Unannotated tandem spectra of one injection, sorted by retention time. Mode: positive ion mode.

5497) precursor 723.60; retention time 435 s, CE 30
[62.87,0.369]
[65.38,0.434]
[65.40,0.406]
[65.43,0.331]
[68.08,0.312]
[87.71,0.333]
[91.99,0.356]
[179.36,0.323]
[301.48,1.000]
[434.76,0.352]

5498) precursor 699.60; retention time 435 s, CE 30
[52.69,0.202]
[60.52,0.203]
[65.46,0.282]
[65.48,0.256]
[71.03,0.221]
[128.32,0.200]
[144.04,0.227]
[222.11,1.000]
[301.49,0.294]
[329.47,0.209]

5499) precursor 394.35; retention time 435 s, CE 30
[56.68,0.258]
[82.63,0.268]
[116.18,0.282]
[130.93,0.263]
[163.48,0.255]
[171.37,0.316]
[222.44,1.000]
[301.49,0.573]
[343.53,0.278]
[382.05,0.261]

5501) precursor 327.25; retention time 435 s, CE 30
[50.32,0.340]
[65.33,0.340]
[65.92,0.317]
[77.94,0.343]
[103.15,0.350]
[121.20,0.334]
[176.07,0.354]
[177.48,0.337]
[222.90,0.612]
[222.92,1.000]

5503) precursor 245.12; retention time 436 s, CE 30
[58.99,0.299]
[62.87,0.304]
[65.42,0.403]
[73.97,0.303]
[106.93,0.293]
[111.34,0.258]
[165.41,0.279]
[172.07,0.295]
[180.10,0.372]
[224.58,1.000]

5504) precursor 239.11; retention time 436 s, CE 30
[65.34,0.310]
[68.07,0.311]
[73.73,0.279]
[88.01,0.295]
[102.10,0.300]
[102.20,0.292]
[196.64,0.281]
[198.94,0.273]
[209.41,0.286]
[222.78,1.000]

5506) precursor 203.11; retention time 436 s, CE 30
[60.27,1.000]
[63.86,0.791]
[67.94,0.960]
[68.02,0.834]
[76.95,0.880]
[105.17,0.821]
[132.05,0.781]
[174.97,0.946]
[186.66,0.941]
[186.72,0.911]

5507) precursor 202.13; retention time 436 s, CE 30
[50.72,0.953]
[54.19,1.000]
[68.33,0.931]
[68.51,0.799]
[68.65,0.884]
[68.69,0.978]
[72.63,0.910]
[94.96,0.795]
[180.34,0.972]

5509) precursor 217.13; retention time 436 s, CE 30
[50.53,0.837]
[77.25,0.763]
[79.32,0.861]
[80.26,0.854]
[84.49,0.799]
[87.27,0.825]
[100.64,0.814]
[124.49,1.000]
[141.43,0.845]
[150.54,0.938]

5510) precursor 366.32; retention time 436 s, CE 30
[60.87,0.237]
[62.81,0.239]
[82.38,0.226]
[126.29,0.249]
[161.87,0.229]
[221.97,1.000]
[226.99,0.231]
[243.05,0.227]
[301.49,0.399]
[323.88,0.231]

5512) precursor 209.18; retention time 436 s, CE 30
[55.94,0.748]
[65.19,0.764]
[65.21,0.865]
[65.33,1.000]
[77.26,0.769]
[93.57,0.780]
[112.04,0.813]
[115.26,0.752]
[146.84,0.776]
[160.61,0.737]

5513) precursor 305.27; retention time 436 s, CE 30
[58.61,0.527]
[65.88,0.546]
[65.89,0.502]
[66.63,0.525]
[102.10,0.585]
[170.04,0.512]
[223.24,0.960]
[223.25,1.000]
[272.07,0.475]
[301.49,0.502]

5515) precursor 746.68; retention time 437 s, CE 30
[62.78,0.556]
[68.06,0.507]
[75.89,0.506]
[90.18,0.555]
[150.19,0.629]
[157.83,0.537]
[224.94,1.000]
[224.95,0.701]
[301.49,0.504]
[341.70,0.499]

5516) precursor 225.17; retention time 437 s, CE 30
[65.45,0.861]
[68.04,0.888]
[73.82,0.902]
[77.36,0.814]
[96.03,0.803]
[102.18,1.000]
[115.35,0.891]
[129.60,0.823]
[132.43,0.895]
[138.20,0.835]

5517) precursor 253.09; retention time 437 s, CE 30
[62.99,0.237]
[70.96,0.172]
[71.07,0.160]
[73.92,0.170]
[74.11,0.174]
[74.67,0.175]
[77.37,0.161]
[213.63,0.158]
[221.04,1.000]
[221.06,0.255]

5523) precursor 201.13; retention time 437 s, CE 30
[54.06,0.695]
[65.46,0.772]
[68.03,1.000]
[75.16,0.774]
[91.82,0.749]
[100.60,0.756]
[136.87,0.901]

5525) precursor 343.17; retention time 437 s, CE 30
[56.16,0.285]
[61.03,0.333]
[68.60,0.304]
[100.16,0.325]
[178.44,0.312]
[217.90,0.290]
[222.69,1.000]
[222.70,0.428]
[243.34,0.309]
[301.48,0.415]

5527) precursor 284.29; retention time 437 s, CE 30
[51.62,0.363]
[58.20,0.319]
[68.06,0.313]
[68.07,0.332]
[97.59,0.316]
[100.04,0.325]
[102.21,0.326]
[145.08,0.315]
[222.99,1.000]
[229.22,0.321]

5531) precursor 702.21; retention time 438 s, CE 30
[51.81,0.429]
[58.60,0.441]
[65.94,0.411]
[85.19,0.421]
[97.02,0.547]
[126.83,0.437]
[282.39,0.445]
[301.48,1.000]
[303.94,0.449]
[499.19,0.495]

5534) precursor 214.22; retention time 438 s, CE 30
[57.04,0.882]
[60.34,0.961]
[60.35,0.909]
[62.79,0.916]
[62.82,0.967]
[64.22,0.886]
[92.18,0.956]
[97.16,0.954]
[121.12,1.000]
[181.16,0.898]

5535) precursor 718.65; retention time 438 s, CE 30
[57.94,0.148]
[62.92,0.153]
[77.42,0.159]
[92.74,0.150]
[191.54,0.162]
[220.75,0.199]
[220.76,1.000]
[301.48,0.161]
[301.49,0.278]
[540.92,0.167]

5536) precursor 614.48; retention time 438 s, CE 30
[65.33,0.177]
[69.23,0.209]
[81.28,0.186]
[129.22,0.172]
[201.28,0.184]
[221.48,1.000]
[248.75,0.173]
[301.49,0.334]
[322.68,0.228]
[372.17,0.189]

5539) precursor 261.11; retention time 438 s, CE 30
[59.16,0.679]
[65.39,0.714]
[65.40,0.646]
[68.07,0.645]
[68.10,0.669]
[77.25,0.758]
[95.70,0.630]
[223.86,1.000]
[223.87,0.999]
[241.19,0.643]

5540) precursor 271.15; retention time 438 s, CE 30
[73.84,0.385]
[78.28,0.371]
[123.81,0.324]
[126.95,0.360]
[150.54,0.366]
[154.94,0.360]
[183.45,0.334]
[224.95,1.000]
[227.19,0.340]
[261.74,0.393]

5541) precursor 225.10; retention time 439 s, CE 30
[54.92,0.202]
[62.76,0.252]
[66.14,0.227]
[82.56,0.222]
[87.86,0.200]
[118.97,0.196]
[191.79,0.195]
[192.02,0.217]
[221.60,1.000]

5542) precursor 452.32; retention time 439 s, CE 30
[69.44,0.593]
[81.79,0.573]
[92.46,0.571]
[92.60,0.569]
[136.07,0.595]
[224.83,0.577]
[301.48,0.852]
[301.50,1.000]
[337.01,0.566]
[452.17,0.567]

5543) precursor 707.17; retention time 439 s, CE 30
[57.64,0.336]
[63.27,0.340]
[75.03,0.326]
[81.73,0.291]
[90.38,0.329]
[113.53,0.307]
[150.33,0.286]
[232.51,0.300]
[301.49,1.000]
[528.89,0.289]

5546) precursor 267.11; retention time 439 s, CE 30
[61.44,0.442]
[67.96,0.632]
[68.02,0.541]
[70.85,0.481]
[73.93,0.540]
[90.03,0.465]
[95.24,0.477]
[106.18,0.513]
[184.15,0.437]
[225.36,1.000]

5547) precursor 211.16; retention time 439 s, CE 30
[58.30,0.872]
[62.01,0.829]
[65.55,0.832]
[70.89,0.900]
[74.66,0.877]
[95.82,0.878]
[103.74,0.970]
[127.78,0.851]
[141.62,1.000]
[183.22,0.945]

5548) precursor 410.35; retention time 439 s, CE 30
[58.49,0.454]
[59.89,0.406]
[77.06,0.437]
[129.72,0.408]
[151.80,0.442]
[153.66,0.445]
[225.58,1.000]
[304.33,0.460]
[329.16,0.415]
[330.56,0.416]

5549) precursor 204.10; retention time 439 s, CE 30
[55.86,0.783]
[65.95,0.900]
[106.97,0.802]
[112.19,0.990]
[115.66,0.841]
[158.31,1.000]
[168.60,0.989]
[177.38,0.819]
[182.87,0.897]
[186.72,0.906]

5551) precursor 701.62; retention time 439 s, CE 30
[71.05,0.397]
[71.09,0.446]
[77.35,0.397]
[77.41,0.389]
[102.37,0.432]
[151.83,0.430]
[221.21,0.416]
[222.60,1.000]
[301.49,0.583]
[405.84,0.390]

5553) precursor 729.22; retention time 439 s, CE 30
[65.48,0.378]
[68.17,0.357]
[74.11,0.413]
[155.29,0.321]
[179.28,0.332]
[223.80,1.000]
[231.93,0.327]
[491.36,0.326]
[700.76,0.356]
[700.84,0.331]

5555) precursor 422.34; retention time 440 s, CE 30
[68.77,0.340]
[71.60,0.294]
[95.72,0.283]
[103.27,0.346]
[115.65,0.342]
[221.82,0.794]
[221.84,1.000]
[280.47,0.294]
[301.49,0.585]
[345.25,0.337]

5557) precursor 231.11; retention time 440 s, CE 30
[56.97,0.260]
[64.29,0.238]
[77.01,0.265]
[86.56,0.228]
[88.01,0.232]
[98.09,0.234]
[143.58,0.247]
[151.97,0.238]
[171.71,0.274]
[221.93,1.000]

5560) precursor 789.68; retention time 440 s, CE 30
[63.25,0.369]
[71.32,0.373]
[102.10,0.355]
[175.31,0.373]
[259.10,0.386]
[301.48,1.000]
[301.50,0.594]
[305.01,0.345]
[305.50,0.341]
[712.41,0.381]

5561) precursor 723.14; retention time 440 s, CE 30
[77.76,0.410]
[87.53,0.405]
[89.08,0.495]
[96.26,0.413]
[251.77,0.472]
[259.69,0.422]
[301.48,0.419]
[301.50,1.000]
[375.57,0.439]
[562.57,0.413]

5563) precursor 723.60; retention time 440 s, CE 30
[65.23,0.548]
[73.69,0.540]
[118.09,0.516]
[222.76,1.000]
[222.77,0.899]
[301.48,0.622]
[435.35,0.599]
[502.58,0.583]
[641.36,0.625]
[705.17,0.567]

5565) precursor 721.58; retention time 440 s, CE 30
[65.15,0.236]
[70.77,0.240]
[73.77,0.242]
[92.59,0.226]
[154.51,0.223]
[221.28,0.377]
[221.29,1.000]
[301.48,0.280]
[301.50,0.318]
[350.16,0.237]

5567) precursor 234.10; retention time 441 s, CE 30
[56.16,0.432]
[56.83,0.396]
[63.21,0.415]
[63.21,0.469]
[68.86,0.458]
[100.49,0.465]
[132.25,0.437]
[177.51,0.423]
[224.70,1.000]
[231.77,0.418]

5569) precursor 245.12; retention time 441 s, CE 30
[52.64,0.814]
[53.27,0.775]
[57.55,0.892]
[62.86,1.000]
[64.88,0.794]
[65.23,0.795]
[84.30,0.891]
[91.92,0.775]
[155.59,0.874]
[234.24,0.855]

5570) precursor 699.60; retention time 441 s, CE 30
[65.40,0.186]
[67.91,0.203]
[70.11,0.198]
[72.07,0.241]
[114.61,0.192]
[208.44,0.185]
[222.11,1.000]
[227.93,0.188]
[301.49,0.303]
[633.95,0.202]

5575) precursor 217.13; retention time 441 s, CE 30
[60.39,0.914]
[68.09,0.929]
[68.11,1.000]
[70.97,0.847]
[79.43,0.899]
[141.18,0.961]
[154.94,0.846]
[159.50,0.978]
[179.84,0.873]
[203.14,0.930]

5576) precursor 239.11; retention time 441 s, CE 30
[56.53,0.449]
[62.84,0.465]
[63.94,0.518]
[64.07,0.463]
[69.21,0.471]
[73.96,0.453]
[102.10,0.458]
[102.17,0.455]
[225.61,0.823]
[225.62,1.000]

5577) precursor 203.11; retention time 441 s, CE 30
[50.70,0.861]
[56.21,0.754]
[58.76,0.769]
[63.64,0.804]
[77.21,0.723]
[84.45,1.000]
[123.90,0.914]
[171.71,0.939]

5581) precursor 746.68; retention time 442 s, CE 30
[53.21,0.203]
[65.41,0.204]
[68.15,0.226]
[115.26,0.266]
[157.04,0.201]
[190.29,0.201]
[222.42,1.000]
[301.49,0.267]
[393.83,0.205]
[646.02,0.202]

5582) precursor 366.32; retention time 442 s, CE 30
[65.37,0.279]
[68.07,0.341]
[80.62,0.325]
[84.32,0.291]
[119.83,0.296]
[164.64,0.277]
[167.27,0.296]
[223.25,1.000]
[244.80,0.278]
[316.62,0.308]

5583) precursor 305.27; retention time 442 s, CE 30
[60.41,0.265]
[70.96,0.286]
[70.97,0.278]
[72.78,0.244]
[77.27,0.246]
[80.62,0.247]
[102.01,0.232]
[102.09,0.252]
[221.97,1.000]
[301.49,0.283]

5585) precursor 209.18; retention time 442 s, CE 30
[55.19,0.827]
[60.53,0.848]
[65.29,0.841]
[88.47,1.000]
[89.07,0.813]
[99.13,0.842]
[112.54,0.822]
[136.26,0.961]
[149.68,0.988]
[177.45,0.858]

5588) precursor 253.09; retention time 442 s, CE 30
[65.54,0.146]
[68.15,0.200]
[68.17,0.199]
[68.21,0.159]
[71.04,0.141]
[71.15,0.135]
[80.82,0.151]
[167.23,0.136]
[221.05,1.000]
[225.18,0.144]

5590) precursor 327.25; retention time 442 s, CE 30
[50.41,0.389]
[95.24,0.380]
[106.83,0.378]
[134.78,0.394]
[134.87,0.399]
[157.73,0.386]
[225.65,1.000]
[301.45,0.487]
[301.49,0.479]
[308.40,0.431]

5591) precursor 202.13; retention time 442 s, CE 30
[58.64,0.816]
[60.95,0.811]
[63.30,1.000]
[63.33,0.819]
[65.83,0.823]
[65.88,0.991]
[93.50,0.803]
[101.88,0.815]
[113.99,0.818]
[144.87,0.799]

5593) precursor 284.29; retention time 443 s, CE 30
[58.63,0.157]
[62.94,0.170]
[62.97,0.173]
[65.46,0.157]
[68.06,0.198]
[68.20,0.191]
[74.09,0.183]
[77.41,0.160]
[92.78,0.181]
[221.70,1.000]

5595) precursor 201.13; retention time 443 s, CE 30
[70.06,0.791]
[71.08,1.000]
[95.32,0.791]
[99.56,0.817]
[100.39,0.804]
[103.78,0.798]
[118.64,0.777]
[128.12,0.833]
[166.85,0.822]
[186.40,0.882]

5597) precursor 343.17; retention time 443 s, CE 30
[64.99,0.397]
[102.33,0.423]
[114.50,0.400]
[216.20,0.394]
[218.84,0.462]
[222.69,0.580]
[222.70,1.000]
[278.51,0.414]
[300.03,0.388]
[301.49,0.436]

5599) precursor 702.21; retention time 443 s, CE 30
[68.31,0.182]
[70.89,0.172]
[70.92,0.193]
[97.67,0.175]
[102.10,0.172]
[212.23,0.177]
[221.38,1.000]
[299.40,0.174]
[301.49,0.255]
[635.63,0.194]

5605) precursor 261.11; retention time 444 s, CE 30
[50.29,0.424]
[54.87,0.433]
[62.06,0.450]
[68.10,0.468]
[77.37,0.416]
[149.33,0.434]
[187.58,0.507]
[195.79,0.414]
[225.26,1.000]
[234.91,0.487]

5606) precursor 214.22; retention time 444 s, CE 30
[65.38,0.907]
[70.84,0.965]
[70.89,0.793]
[70.93,0.852]
[72.71,0.872]
[102.26,1.000]
[103.28,0.861]
[107.14,0.952]
[150.13,0.855]
[159.60,0.883]

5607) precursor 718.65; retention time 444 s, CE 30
[58.22,0.112]
[63.07,0.117]
[68.09,0.122]
[71.05,0.179]
[220.76,1.000]
[243.49,0.123]
[301.48,0.154]
[325.35,0.111]
[466.38,0.116]
[480.11,0.118]

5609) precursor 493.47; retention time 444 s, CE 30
[63.49,0.249]
[63.51,0.231]
[66.04,0.256]
[73.76,0.242]
[170.54,0.227]
[211.59,0.244]
[221.29,0.540]
[221.30,1.000]
[301.48,0.313]
[408.16,0.272]

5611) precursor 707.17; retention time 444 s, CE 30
[50.06,0.394]
[62.75,0.447]
[70.89,0.427]
[84.39,0.396]
[97.14,0.434]
[126.77,0.434]
[224.87,1.000]
[376.97,0.432]
[398.02,0.396]
[643.06,0.423]

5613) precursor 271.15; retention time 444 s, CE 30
[65.35,0.391]
[68.05,0.479]
[70.87,0.401]
[74.79,0.415]
[84.30,0.403]
[84.31,0.414]
[122.14,0.408]
[124.50,0.389]
[167.55,0.408]
[224.58,1.000]

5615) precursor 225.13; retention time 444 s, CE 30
[65.98,0.587]
[68.62,0.467]
[88.68,0.541]
[97.95,0.447]
[112.41,0.490]
[114.05,0.462]
[158.86,0.461]
[177.56,0.455]
[224.93,0.548]
[224.94,1.000]

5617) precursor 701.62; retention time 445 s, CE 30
[65.49,0.477]
[82.84,0.458]
[84.58,0.573]
[91.08,0.458]
[106.29,0.459]
[116.59,0.441]
[135.97,0.464]
[151.95,0.482]
[223.95,1.000]
[695.54,0.434]

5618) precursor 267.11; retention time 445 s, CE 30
[62.89,0.528]
[65.38,0.469]
[68.08,0.554]
[68.12,0.484]
[115.26,0.464]
[155.15,0.513]
[164.99,0.529]
[170.28,0.458]
[224.94,1.000]
[224.95,0.775]

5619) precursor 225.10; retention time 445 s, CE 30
[62.85,0.471]
[65.32,0.457]
[70.95,0.565]
[73.69,0.437]
[84.47,0.527]
[87.78,0.437]
[107.64,0.446]
[148.67,0.465]
[188.69,0.447]
[225.36,1.000]

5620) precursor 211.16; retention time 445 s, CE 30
[62.85,0.843]
[63.95,0.840]
[65.36,0.900]
[65.41,0.896]
[68.09,0.917]
[70.94,0.987]
[84.39,1.000]
[99.17,0.924]
[116.74,0.843]
[151.06,0.843]

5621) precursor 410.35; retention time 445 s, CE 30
[63.39,0.226]
[80.22,0.213]
[81.52,0.212]
[102.10,0.234]
[221.93,0.235]
[221.94,1.000]
[221.97,0.269]
[291.74,0.246]
[297.36,0.222]
[391.66,0.222]

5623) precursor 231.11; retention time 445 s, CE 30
[64.01,0.833]
[65.35,0.956]
[65.43,0.753]
[77.20,1.000]
[77.20,0.775]
[93.48,0.763]
[102.00,0.770]
[106.95,0.753]
[202.72,0.796]
[222.13,0.802]

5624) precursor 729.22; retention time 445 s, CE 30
[65.35,0.256]
[65.36,0.295]
[83.26,0.268]
[120.23,0.259]
[131.88,0.255]
[140.13,0.256]
[168.18,0.272]
[176.46,0.262]
[222.61,1.000]
[301.48,0.308]

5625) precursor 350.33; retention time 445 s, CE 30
[51.45,0.462]
[58.18,0.474]
[59.12,0.475]
[65.27,0.524]
[65.32,0.477]
[80.65,0.488]
[110.95,0.455]
[155.44,0.561]
[225.58,1.000]
[345.45,0.625]

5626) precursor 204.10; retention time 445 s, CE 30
[64.76,0.863]
[65.27,0.910]
[69.51,0.879]
[70.77,0.917]
[73.66,1.000]
[97.33,0.979]
[98.87,0.850]
[102.03,0.869]
[118.87,0.837]
[173.23,0.904]

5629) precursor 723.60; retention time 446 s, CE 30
[57.45,0.224]
[101.37,0.246]
[128.50,0.273]
[155.92,0.239]
[156.66,0.233]
[191.61,0.237]
[222.14,1.000]
[301.49,0.241]
[384.40,0.266]
[447.19,0.229]

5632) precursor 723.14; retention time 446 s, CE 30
[64.93,0.290]
[70.52,0.320]
[80.89,0.343]
[130.24,0.318]
[157.01,0.281]
[202.05,0.330]
[230.83,0.286]
[301.49,1.000]
[575.14,0.311]
[584.53,0.290]

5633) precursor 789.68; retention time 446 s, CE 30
[74.25,0.410]
[98.30,0.429]
[216.41,0.398]
[225.13,0.437]
[288.54,0.418]
[295.49,0.445]
[301.48,1.000]
[358.93,0.455]
[407.08,0.397]
[635.11,0.452]

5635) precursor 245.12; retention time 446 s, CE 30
[70.94,0.307]
[73.95,0.304]
[77.25,0.250]
[77.66,0.243]
[99.68,0.264]
[102.10,0.267]
[170.54,0.299]
[202.54,0.286]
[219.21,0.252]
[222.76,1.000]

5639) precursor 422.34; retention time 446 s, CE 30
[50.11,0.208]
[60.91,0.199]
[63.42,0.213]
[68.16,0.183]
[194.82,0.193]
[221.83,1.000]
[221.84,0.197]
[301.49,0.231]
[316.79,0.200]
[407.21,0.199]

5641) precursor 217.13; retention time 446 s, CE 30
[62.82,0.876]
[68.08,0.994]
[68.20,0.929]
[68.66,0.858]
[71.07,0.886]
[74.43,0.920]
[97.45,0.886]
[102.10,1.000]
[127.41,0.903]
[139.41,0.862]

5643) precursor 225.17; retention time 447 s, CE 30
[50.19,0.192]
[50.95,0.199]
[62.91,0.212]
[77.26,0.196]
[80.62,0.197]
[123.71,0.233]
[149.94,0.220]
[195.10,0.191]
[214.49,0.197]
[222.43,1.000]

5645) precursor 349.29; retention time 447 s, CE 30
[68.68,0.248]
[81.74,0.256]
[89.38,0.261]
[115.26,0.248]
[116.42,0.287]
[152.24,0.264]
[221.57,0.263]
[222.60,0.331]
[222.61,1.000]
[301.48,0.274]

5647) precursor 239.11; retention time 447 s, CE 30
[66.89,0.658]
[68.01,0.786]
[68.03,1.000]
[104.42,0.673]
[115.25,0.737]
[149.92,0.688]
[151.59,0.714]
[173.20,0.658]
[218.28,0.734]
[227.07,0.677]

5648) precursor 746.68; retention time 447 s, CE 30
[56.95,0.347]
[65.45,0.346]
[65.49,0.344]
[222.79,1.000]
[287.83,0.336]
[301.49,0.452]
[372.63,0.356]
[395.50,0.386]
[505.82,0.357]
[735.52,0.387]

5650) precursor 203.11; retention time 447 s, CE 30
[62.77,0.925]
[62.82,0.899]
[65.36,0.927]
[65.38,1.000]
[70.90,0.896]
[113.11,0.870]
[124.72,0.838]
[170.84,0.958]
[181.48,0.913]
[191.49,0.862]

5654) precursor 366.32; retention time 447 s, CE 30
[61.59,0.257]
[68.12,0.262]
[84.50,0.301]
[102.34,0.262]
[168.63,0.270]
[178.23,0.260]
[221.96,0.567]
[221.97,1.000]
[223.32,0.257]
[301.49,0.472]

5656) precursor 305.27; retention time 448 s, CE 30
[65.29,0.567]
[73.86,0.558]
[80.30,0.553]
[92.16,0.532]
[102.92,0.595]
[179.50,0.575]
[183.36,0.593]
[193.85,0.579]
[217.82,0.538]
[225.42,1.000]

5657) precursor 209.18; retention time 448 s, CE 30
[60.96,0.744]
[63.36,0.736]
[63.37,1.000]
[65.92,0.746]
[65.92,0.915]
[65.94,0.894]
[68.65,0.940]
[71.52,0.756]
[77.88,0.728]
[183.21,0.750]

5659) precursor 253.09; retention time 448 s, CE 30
[57.42,0.333]
[58.24,0.325]
[77.24,0.360]
[79.86,0.320]
[79.97,0.304]
[84.53,0.347]
[103.39,0.307]
[119.42,0.315]
[159.97,0.334]
[223.62,1.000]

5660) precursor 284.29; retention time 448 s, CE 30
[62.94,0.188]
[73.77,0.195]
[74.71,0.240]
[92.08,0.211]
[107.54,0.203]
[128.36,0.227]
[221.04,1.000]
[221.05,0.596]
[242.30,0.231]
[275.63,0.203]

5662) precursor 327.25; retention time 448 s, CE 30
[54.00,0.507]
[65.24,0.464]
[65.29,0.548]
[67.94,0.617]
[105.65,0.475]
[125.89,0.567]
[145.52,0.505]
[288.35,0.482]
[295.92,0.523]
[301.48,1.000]

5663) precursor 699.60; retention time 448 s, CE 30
[56.15,0.689]
[79.21,0.654]
[104.03,0.602]
[162.34,0.692]
[195.27,0.642]
[230.32,0.722]
[264.55,0.729]
[275.90,0.725]
[301.48,1.000]
[301.50,0.781]

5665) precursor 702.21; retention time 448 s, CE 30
[62.89,0.440]
[67.97,0.456]
[68.22,0.410]
[84.43,0.397]
[225.68,1.000]
[256.60,0.503]
[265.75,0.399]
[290.65,0.440]
[611.72,0.417]
[683.93,0.435]

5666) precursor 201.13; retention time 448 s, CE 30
[65.48,0.887]
[70.02,0.906]
[74.68,0.870]
[77.28,0.900]
[97.90,0.883]
[99.27,0.874]
[102.27,0.963]
[165.92,0.913]
[171.12,1.000]
[193.48,0.893]

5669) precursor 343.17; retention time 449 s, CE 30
[63.39,0.235]
[68.71,0.250]
[97.95,0.233]
[99.02,0.251]
[124.80,0.250]
[138.33,0.230]
[211.58,0.227]
[222.69,1.000]
[222.70,0.240]
[243.81,0.229]

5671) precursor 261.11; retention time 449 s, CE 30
[62.85,0.254]
[65.32,0.251]
[65.37,0.233]
[68.09,0.376]
[68.19,0.241]
[81.74,0.259]
[195.26,0.249]
[198.86,0.242]
[222.99,1.000]
[238.59,0.233]

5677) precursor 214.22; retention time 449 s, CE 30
[53.35,0.694]
[60.41,0.631]
[62.85,0.757]
[62.87,1.000]
[68.11,0.844]
[73.96,0.670]
[74.04,0.623]
[76.15,0.731]
[97.21,0.657]
[141.31,0.767]

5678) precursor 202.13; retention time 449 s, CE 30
[57.60,0.804]
[60.54,0.836]
[65.50,0.990]
[68.17,0.841]
[95.87,0.809]
[119.15,1.000]
[124.03,0.801]
[128.49,0.815]
[157.36,0.772]
[186.02,0.800]

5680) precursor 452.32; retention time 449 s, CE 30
[60.30,0.488]
[62.78,0.516]
[67.93,0.509]
[128.66,0.484]
[189.83,0.499]
[234.74,0.570]
[295.20,0.537]
[301.48,0.936]
[301.50,1.000]
[372.41,0.481]

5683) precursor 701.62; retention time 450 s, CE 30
[68.21,0.544]
[84.60,0.585]
[89.90,0.529]
[99.32,0.593]
[153.02,0.550]
[224.86,1.000]
[224.87,0.920]
[265.21,0.522]
[291.62,0.540]
[327.25,0.530]

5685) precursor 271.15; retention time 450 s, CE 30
[60.47,0.691]
[62.90,1.000]
[65.58,0.855]
[70.99,0.799]
[77.39,0.858]
[82.44,0.716]
[84.48,0.857]
[147.08,0.895]
[189.62,0.928]
[194.52,0.869]

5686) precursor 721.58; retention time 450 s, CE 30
[60.44,0.319]
[62.78,0.320]
[62.78,0.310]
[65.28,0.368]
[65.30,0.320]
[88.32,0.315]
[131.18,0.322]
[301.49,1.000]
[344.92,0.338]
[384.90,0.394]

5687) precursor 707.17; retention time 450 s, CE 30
[94.01,0.432]
[140.99,0.440]
[155.96,0.515]
[163.77,0.507]
[224.81,0.500]
[275.55,0.466]
[301.48,1.000]
[303.43,0.466]
[375.92,0.434]
[681.35,0.462]

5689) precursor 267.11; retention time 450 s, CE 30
[60.06,0.453]
[61.20,0.393]
[64.07,0.445]
[68.02,0.461]
[82.62,0.422]
[87.07,0.384]
[105.25,0.521]
[164.03,0.390]
[224.78,1.000]
[224.79,0.425]

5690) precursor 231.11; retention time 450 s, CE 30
[67.69,0.458]
[80.38,0.461]
[89.41,0.479]
[102.80,0.532]
[106.75,0.478]
[113.28,0.498]
[123.12,0.495]
[143.90,0.527]
[205.89,0.488]
[224.94,1.000]

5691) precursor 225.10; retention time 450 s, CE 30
[68.02,0.631]
[69.34,0.512]
[70.79,0.526]
[70.85,0.578]
[79.88,0.595]
[80.01,0.518]
[97.88,0.516]
[150.46,0.564]
[153.91,0.517]
[225.35,1.000]

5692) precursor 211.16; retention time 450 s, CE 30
[52.22,0.786]
[62.76,0.787]
[84.17,0.823]
[91.55,0.808]
[93.32,0.776]
[100.63,0.839]
[178.47,0.804]
[189.79,1.000]
[195.06,0.811]
[207.13,0.793]

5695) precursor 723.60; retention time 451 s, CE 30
[51.23,0.258]
[64.87,0.252]
[70.26,0.271]
[70.42,0.243]
[91.89,0.312]
[105.35,0.271]
[146.63,0.252]
[174.92,0.248]
[222.60,1.000]
[408.19,0.275]

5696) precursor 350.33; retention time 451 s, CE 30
[60.56,0.656]
[66.92,0.611]
[67.49,0.737]
[74.14,0.629]
[120.29,0.629]
[131.42,0.609]
[151.58,0.634]
[225.58,1.000]
[284.28,0.675]
[301.49,0.689]

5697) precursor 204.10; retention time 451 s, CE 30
[65.55,0.890]
[67.59,0.908]
[70.47,0.902]
[73.31,0.990]
[79.48,0.895]
[83.11,0.891]
[112.42,0.844]
[132.66,0.948]
[161.49,0.927]
[169.58,1.000]

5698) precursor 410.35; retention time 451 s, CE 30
[62.40,0.783]
[73.41,0.559]
[83.81,0.535]
[98.25,0.537]
[101.22,0.619]
[182.91,0.562]
[238.13,0.523]
[301.48,0.684]
[301.50,1.000]
[329.05,0.541]

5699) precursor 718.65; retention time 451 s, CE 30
[53.24,0.464]
[62.98,0.426]
[84.88,0.446]
[113.97,0.447]
[158.57,0.450]
[301.48,0.620]
[301.50,1.000]
[600.55,0.441]
[614.01,0.454]
[697.45,0.457]

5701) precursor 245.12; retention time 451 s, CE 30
[55.41,0.228]
[68.08,0.315]
[73.77,0.257]
[73.99,0.292]
[77.27,0.236]
[81.64,0.217]
[141.26,0.238]
[167.60,0.269]
[208.64,0.215]
[221.93,1.000]

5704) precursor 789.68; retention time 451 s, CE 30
[60.37,0.727]
[65.07,0.738]
[74.63,0.747]
[102.04,0.762]
[196.85,0.714]
[212.21,0.784]
[225.17,0.802]
[225.18,1.000]
[274.75,0.819]
[530.57,0.783]

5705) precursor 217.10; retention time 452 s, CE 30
[57.15,0.943]
[63.40,0.875]
[84.30,0.842]
[91.97,1.000]
[93.03,0.831]
[102.09,0.887]
[134.96,0.953]
[137.07,0.933]
[164.56,0.888]
[208.21,0.919]

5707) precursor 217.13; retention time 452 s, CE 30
[58.09,0.857]
[65.41,0.898]
[65.45,1.000]
[68.15,0.917]
[71.02,0.942]
[71.02,0.947]
[74.05,0.870]
[80.79,0.895]
[107.57,0.894]
[199.37,0.871]

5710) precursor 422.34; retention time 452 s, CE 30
[60.60,0.292]
[68.08,0.291]
[70.71,0.294]
[80.73,0.290]
[221.28,1.000]
[221.29,0.896]
[274.35,0.280]
[301.49,0.571]
[305.89,0.309]
[411.65,0.299]

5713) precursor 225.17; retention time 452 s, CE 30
[60.34,0.762]
[61.81,0.760]
[62.85,0.738]
[65.39,0.851]
[86.85,0.866]
[102.09,1.000]
[115.26,0.988]
[199.82,0.735]
[210.90,0.750]
[220.20,0.855]

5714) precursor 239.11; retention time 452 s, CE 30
[62.73,0.280]
[65.31,0.240]
[68.12,0.352]
[76.55,0.267]
[85.05,0.270]
[90.21,0.238]
[114.30,0.267]
[115.88,0.276]
[222.11,1.000]
[236.88,0.269]

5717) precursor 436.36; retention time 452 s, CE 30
[61.54,0.284]
[66.01,0.262]
[68.08,0.249]
[97.88,0.252]
[103.71,0.272]
[134.11,0.260]
[221.70,0.560]
[221.71,1.000]
[301.48,0.442]
[388.20,0.261]

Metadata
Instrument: Thermo Q Exactive HF-X Orbitrap
Run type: pooled QC
Method: reversed phase C30, polarity switching
Sample: chromatography: Reversed phase; Thermo Accucore C30 (150 x 2.1 mm, 2.6 µm); sample source: Plasma VLDL Fraction; sec fraction: QC Pool; material: Blood (plasma)
Project: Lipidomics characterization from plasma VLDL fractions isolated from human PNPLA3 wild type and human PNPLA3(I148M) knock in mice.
